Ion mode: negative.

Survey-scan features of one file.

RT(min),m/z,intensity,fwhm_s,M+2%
4.25,595.139,7.7e2,5,-
4.27,675.096,4.6e1,5,-
4.32,307.774,5.1e1,16,-
4.35,563.117,8.3e1,4,-
4.37,248.931,4.6e1,41,-
4.37,310.777,3.9e1,9,-
4.40,739.182,7.6e1,5,-
4.40,300.775,4.2e1,9,-
4.42,303.774,4.7e1,20,-
4.46,308.773,5.6e1,42,-
4.47,304.774,6.9e1,17,-
4.47,305.770,5.6e1,13,-
4.49,477.046,1.1e3,4,-
4.49,446.027,4.2e2,4,-
4.49,447.035,2.1e2,4,-
4.49,604.928,4.4e1,4,-
4.51,464.059,2.0e2,5,-
4.56,240.856,3.8e1,14,-
4.57,1155.281,6.8e3,3,-
4.57,723.027,1.4e3,4,-
4.57,679.061,1.4e3,4,45
4.57,725.046,1.1e3,4,-
4.57,721.024,1.1e3,4,-
4.57,720.027,1.1e3,3,-
4.57,722.025,8.6e2,4,-
4.57,717.025,7.8e2,4,-
4.57,719.027,6.2e2,3,-
4.57,718.041,3.7e2,4,-
4.57,677.060,2.6e2,4,-
4.57,828.974,1.6e2,4,-
4.57,824.948,1.5e2,6,-
4.57,822.947,1.3e2,5,-
4.57,802.993,1.2e2,4,-
4.57,846.901,1.2e2,4,-
4.57,821.952,1.1e2,6,-
4.57,784.980,1.1e2,4,-
4.57,844.907,1.1e2,4,-
4.57,820.946,1.0e2,5,-
4.57,830.972,9.4e1,4,-
4.57,851.910,4.5e1,4,-
